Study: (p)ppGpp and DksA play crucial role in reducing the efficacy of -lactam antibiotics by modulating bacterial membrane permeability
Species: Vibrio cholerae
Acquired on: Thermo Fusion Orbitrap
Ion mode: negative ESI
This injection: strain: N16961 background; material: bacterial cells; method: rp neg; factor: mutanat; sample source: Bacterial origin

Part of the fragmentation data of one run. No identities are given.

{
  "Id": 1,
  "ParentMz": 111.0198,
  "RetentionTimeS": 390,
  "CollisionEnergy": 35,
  "data": {"63.7484": 57, "67.2521": 61, "78.9585": 100, "111.0197": 67}
}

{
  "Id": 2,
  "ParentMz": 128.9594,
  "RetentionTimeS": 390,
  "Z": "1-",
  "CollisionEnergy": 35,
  "data": {"84.9630": 74, "85.9676": 67, "98.0413": 71, "98.9388": 100, "99.1121": 71, "102.0616": 67}
}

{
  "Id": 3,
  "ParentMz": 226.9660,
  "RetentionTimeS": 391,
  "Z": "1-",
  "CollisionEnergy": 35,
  "data": {"78.9579": 22, "86.9932": 28, "92.9952": 93, "101.9854": 21, "102.9880": 37, "130.9831": 98, "142.9920": 100, "158.9781": 75, "162.9981": 71}
}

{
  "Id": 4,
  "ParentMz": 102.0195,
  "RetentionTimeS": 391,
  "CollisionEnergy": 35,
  "data": {"54.9673": 100, "61.8876": 76, "68.9546": 87, "71.3994": 80, "75.1515": 89, "76.7407": 78, "80.6890": 75, "83.7636": 76, "92.5665": 80}
}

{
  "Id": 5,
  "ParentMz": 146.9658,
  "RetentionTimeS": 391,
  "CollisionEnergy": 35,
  "data": {"61.9881": 100}
}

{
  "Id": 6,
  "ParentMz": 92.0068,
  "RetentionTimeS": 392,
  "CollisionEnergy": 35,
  "data": {"58.2351": 91, "63.6750": 93, "72.7836": 93, "78.3063": 100, "85.4186": 91, "88.7581": 91}
}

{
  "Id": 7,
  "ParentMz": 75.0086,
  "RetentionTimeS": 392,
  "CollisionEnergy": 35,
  "data": {"64.4083": 22, "73.2609": 21, "75.0084": 100}
}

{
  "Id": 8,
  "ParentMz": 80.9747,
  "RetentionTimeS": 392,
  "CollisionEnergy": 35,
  "data": {"58.0078": 83, "59.2622": 100, "64.3758": 83, "67.5015": 98, "76.0488": 81}
}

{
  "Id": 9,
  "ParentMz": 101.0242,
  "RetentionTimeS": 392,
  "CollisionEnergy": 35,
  "data": {"51.9184": 100, "52.0768": 98, "58.7820": 92, "59.3259": 92, "60.1721": 94, "60.1774": 94, "69.4797": 90}
}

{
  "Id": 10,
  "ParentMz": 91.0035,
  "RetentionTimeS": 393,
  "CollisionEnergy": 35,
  "data": {"58.5681": 100, "81.4813": 89}
}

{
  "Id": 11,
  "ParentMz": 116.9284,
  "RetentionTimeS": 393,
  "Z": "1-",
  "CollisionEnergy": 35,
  "data": {"73.0290": 20, "93.9320": 5, "99.9255": 100, "116.9282": 76}
}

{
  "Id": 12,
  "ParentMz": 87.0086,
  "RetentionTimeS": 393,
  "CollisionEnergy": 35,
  "data": {"50.0419": 88, "54.9055": 75, "55.6350": 76, "61.2930": 77, "70.3595": 100, "70.8020": 86}
}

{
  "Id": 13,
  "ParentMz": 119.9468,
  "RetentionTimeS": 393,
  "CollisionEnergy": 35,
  "data": {"52.9052": 5, "55.0381": 6, "61.9880": 100, "70.0690": 6, "109.0788": 5, "112.9608": 7}
}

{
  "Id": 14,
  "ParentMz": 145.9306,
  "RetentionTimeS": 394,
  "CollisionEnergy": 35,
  "data": {"58.5075": 24, "61.9879": 100, "62.4045": 22, "74.1747": 30, "77.5411": 24, "83.0498": 26, "101.4125": 25, "101.9333": 26, "104.2232": 23, "113.7023": 26}
}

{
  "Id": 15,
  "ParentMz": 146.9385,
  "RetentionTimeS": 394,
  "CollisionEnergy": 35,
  "data": {"61.9881": 100}
}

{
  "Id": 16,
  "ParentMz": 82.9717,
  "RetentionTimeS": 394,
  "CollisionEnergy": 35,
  "data": {"54.2484": 94, "62.3961": 83, "63.3279": 100}
}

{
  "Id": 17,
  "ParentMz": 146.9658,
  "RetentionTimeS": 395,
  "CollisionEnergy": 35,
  "data": {"61.9881": 100}
}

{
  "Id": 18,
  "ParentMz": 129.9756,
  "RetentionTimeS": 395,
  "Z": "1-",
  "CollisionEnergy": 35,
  "data": {"61.9881": 100}
}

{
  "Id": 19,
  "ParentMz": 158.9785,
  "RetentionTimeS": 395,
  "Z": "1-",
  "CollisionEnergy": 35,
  "data": {"56.0215": 13, "68.9953": 14, "70.9145": 10, "86.9929": 10, "102.9883": 100, "130.9833": 62}
}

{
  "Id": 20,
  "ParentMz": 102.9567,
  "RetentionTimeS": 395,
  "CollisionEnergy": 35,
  "data": {"50.6490": 92, "51.5444": 92, "60.0338": 98, "89.1680": 90, "96.9152": 100}
}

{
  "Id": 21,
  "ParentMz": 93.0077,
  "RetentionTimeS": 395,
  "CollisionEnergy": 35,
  "data": {"55.0902": 91, "55.0920": 91, "59.8047": 100, "61.8552": 91, "77.2980": 99}
}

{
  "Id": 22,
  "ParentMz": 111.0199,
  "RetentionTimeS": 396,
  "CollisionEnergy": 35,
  "data": {"50.3321": 77, "54.6010": 77, "54.8703": 80, "57.2048": 100, "101.3037": 100}
}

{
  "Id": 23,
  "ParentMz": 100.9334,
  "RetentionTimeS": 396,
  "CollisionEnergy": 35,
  "data": {"50.2932": 70, "52.6419": 72, "52.9069": 72, "53.2087": 73, "54.8163": 84, "63.0083": 82, "64.1238": 76, "69.1661": 72, "80.1805": 84, "93.7957": 100}
}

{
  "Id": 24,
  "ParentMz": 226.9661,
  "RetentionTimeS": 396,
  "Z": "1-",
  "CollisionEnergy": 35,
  "data": {"70.9979": 17, "92.8802": 20, "92.9954": 86, "102.9883": 32, "130.9834": 100, "142.9921": 90, "158.9783": 40, "159.9148": 19, "162.9982": 43, "175.9274": 18, "212.1690": 18}
}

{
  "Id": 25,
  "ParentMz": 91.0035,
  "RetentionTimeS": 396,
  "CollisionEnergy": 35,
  "data": {"55.0905": 89, "62.9622": 99, "64.0445": 93, "82.5955": 100, "82.8823": 85, "84.5976": 93}
}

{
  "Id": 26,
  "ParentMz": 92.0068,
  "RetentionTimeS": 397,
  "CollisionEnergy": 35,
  "data": {"54.4038": 85, "58.4864": 90, "61.3726": 84, "69.4644": 89, "82.9677": 84, "84.4056": 100, "87.3993": 86}
}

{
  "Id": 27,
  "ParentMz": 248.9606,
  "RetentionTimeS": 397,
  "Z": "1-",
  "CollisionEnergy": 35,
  "data": {"61.9880": 5, "112.9853": 100, "140.1178": 7, "149.0387": 5}
}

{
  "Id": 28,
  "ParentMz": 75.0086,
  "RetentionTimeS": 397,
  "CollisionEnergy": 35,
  "data": {"59.6690": 23, "60.7591": 24, "60.7885": 20, "61.5828": 20, "69.3750": 21, "71.5271": 23, "75.0083": 100}
}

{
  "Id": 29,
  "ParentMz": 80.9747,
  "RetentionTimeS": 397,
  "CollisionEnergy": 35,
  "data": {"51.9391": 93, "63.6273": 79, "73.2333": 100}
}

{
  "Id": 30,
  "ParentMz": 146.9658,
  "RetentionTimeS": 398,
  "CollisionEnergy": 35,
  "data": {"61.9881": 100}
}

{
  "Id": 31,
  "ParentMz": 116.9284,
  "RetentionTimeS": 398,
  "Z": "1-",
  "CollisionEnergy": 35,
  "data": {"73.0290": 19, "73.9223": 5, "99.9255": 100, "116.9282": 75}
}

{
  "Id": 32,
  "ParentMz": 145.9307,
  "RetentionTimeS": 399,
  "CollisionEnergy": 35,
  "data": {"61.9880": 100, "67.5690": 21, "68.0161": 26, "68.9794": 21, "74.4713": 25, "78.8391": 20, "82.2726": 20, "91.7274": 26, "118.4097": 19, "120.4630": 20}
}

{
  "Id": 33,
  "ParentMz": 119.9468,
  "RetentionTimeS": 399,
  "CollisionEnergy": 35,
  "data": {"61.9881": 100, "80.8927": 6, "95.9269": 7}
}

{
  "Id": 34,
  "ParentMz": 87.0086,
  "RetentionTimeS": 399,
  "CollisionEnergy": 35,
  "data": {"50.9355": 73, "52.0934": 85, "53.5032": 78, "57.1473": 82, "57.3636": 94, "57.9993": 93, "59.2627": 81, "64.3549": 100, "65.3539": 89, "69.2329": 84}
}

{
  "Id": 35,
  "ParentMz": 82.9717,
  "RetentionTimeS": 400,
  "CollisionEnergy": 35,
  "data": {"56.3412": 90, "60.6287": 100, "63.6912": 85, "70.1414": 89, "72.3740": 87, "75.2591": 81, "75.4301": 81}
}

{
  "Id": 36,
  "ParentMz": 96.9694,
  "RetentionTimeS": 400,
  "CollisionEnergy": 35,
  "data": {"50.4434": 9, "54.5414": 9, "60.5632": 10, "73.5721": 9, "78.9587": 100, "79.9568": 39, "87.4679": 9, "90.1851": 11}
}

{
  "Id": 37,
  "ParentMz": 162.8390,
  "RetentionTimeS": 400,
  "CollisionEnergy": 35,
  "data": {"61.9878": 22, "62.9131": 20, "66.0462": 25, "91.0551": 100, "118.9923": 29, "149.9838": 27, "149.9974": 36, "159.8445": 21, "162.8388": 38}
}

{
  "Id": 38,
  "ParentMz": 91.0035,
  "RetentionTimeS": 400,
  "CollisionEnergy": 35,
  "data": {"54.1639": 100, "55.4530": 97, "58.8327": 93, "72.7390": 92}
}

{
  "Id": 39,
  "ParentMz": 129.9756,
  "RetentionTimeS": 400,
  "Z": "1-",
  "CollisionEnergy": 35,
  "data": {"61.9881": 100}
}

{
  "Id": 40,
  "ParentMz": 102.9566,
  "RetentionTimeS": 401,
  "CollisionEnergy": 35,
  "data": {"64.0432": 99, "90.5533": 100}
}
